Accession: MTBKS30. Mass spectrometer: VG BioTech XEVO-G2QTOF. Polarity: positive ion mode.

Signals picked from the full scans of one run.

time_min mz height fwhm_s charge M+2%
1.78 136.075 5.5e2 2 - -
1.79 130.968 5.2e2 1 - -
1.79 175.086 1.2e3 3 - -
1.79 406.206 9.6e2 2 1 -
1.81 176.090 5.7e2 6 - -
1.81 242.138 1.1e3 2 1 -
1.81 142.122 4.9e2 3 - -
1.81 332.135 4.3e2 1 - -
1.82 406.195 6.0e2 1 - -
1.82 420.222 7.5e2 1 - -
1.82 432.220 6.6e2 1 - -
1.82 170.045 5.9e2 3 - -
1.83 163.038 1.4e3 8 - -
1.83 406.212 4.5e2 1 - -
1.83 420.220 6.8e2 2 - -
1.83 415.207 4.3e2 2 - -
1.84 176.093 6.4e2 2 - -
1.85 249.121 4.3e2 2 - -
1.86 200.164 4.3e2 3 - -
1.86 146.060 7.0e2 3 - -
1.86 259.075 4.3e2 1 - -
1.87 268.103 1.1e3 3 - -
1.87 86.096 1.2e3 7 - -
1.87 158.003 4.5e2 1 - -
1.88 167.070 8.9e2 3 - -
1.88 251.140 8.0e2 2 - -
1.88 249.124 4.6e2 1 - -
1.88 212.092 5.3e2 2 - -
1.89 258.145 8.0e2 3 - -
1.89 158.960 1.3e3 5 - -
1.89 198.145 6.5e2 1 - -
1.90 164.070 4.7e2 2 - -
1.90 352.137 4.7e2 1 - -
1.90 259.078 4.7e2 1 - -
1.90 249.121 5.7e2 2 - -
1.90 145.049 4.2e2 3 - -
1.91 128.950 4.6e2 8 - -
1.91 415.095 4.9e2 1 - -
1.92 152.056 9.2e2 3 - -
1.92 364.232 1.2e3 1 - -
1.92 305.171 5.5e2 2 - -
1.92 171.064 6.8e2 2 - -
1.93 163.036 8.9e2 1 1 -
1.93 186.076 4.3e2 2 - -
1.93 130.966 5.4e2 7 - -
1.94 232.097 5.4e2 3 - -
1.94 364.231 9.4e2 1 - -
1.95 125.065 7.5e2 5 - -
1.95 476.115 6.2e2 1 - -
1.95 258.146 4.7e2 1 - -
1.95 265.158 7.2e2 1 - -
1.95 139.038 6.6e2 3 - -
1.96 251.140 4.2e2 1 - -
1.96 355.102 5.2e2 1 - -
1.96 181.050 8.2e2 3 - -
1.96 178.086 6.9e2 2 - -
1.96 232.095 5.3e2 3 - -
1.96 415.100 5.4e2 2 - -
1.97 476.114 5.3e2 1 - -
1.97 146.059 6.7e2 2 - -
1.97 605.231 1.2e3 4 - -
1.97 259.073 7.4e2 2 - -
1.97 346.113 1.0e3 3 - -
1.97 265.153 9.2e2 3 - -
1.97 476.121 9.4e2 1 1 -
1.97 249.123 6.9e2 4 - -
1.97 291.083 4.7e2 1 - -
1.97 237.086 1.3e3 3 - -
1.97 476.129 7.3e2 3 - -
1.98 198.083 6.2e2 2 - -
1.99 198.079 5.1e2 3 - -
1.99 138.090 6.9e2 3 - -
2.00 241.159 6.7e2 1 - -
2.00 605.253 4.4e2 1 - -
2.00 259.073 8.1e2 3 - -
2.00 222.096 5.4e2 1 - -
2.00 415.095 4.7e2 1 - -
2.00 165.053 8.8e2 3 - -
2.00 137.059 7.6e2 3 - -
2.01 130.966 5.2e2 3 - -
2.01 173.569 4.3e2 1 - -
2.01 204.084 1.0e3 2 - -
2.01 597.223 4.7e2 2 - -
2.01 352.138 1.2e3 2 - -
2.01 163.086 5.0e2 2 - -
2.01 363.155 5.0e2 1 - -
2.01 158.060 4.2e2 2 - -
2.02 211.060 1.3e3 3 - -
2.02 544.241 7.0e2 2 - -
2.02 302.087 5.0e2 1 - -
2.02 222.095 7.4e2 1 - -
2.02 476.113 6.7e2 1 - -
2.02 371.143 4.5e2 1 - -
2.02 146.164 9.7e2 6 1 -
2.02 468.150 7.3e2 2 - -
2.02 222.092 7.8e2 1 - -
2.03 241.157 5.5e2 1 - -
2.03 211.056 7.0e2 1 - -
2.03 209.091 6.4e2 1 - -
2.03 204.066 4.3e2 1 - -
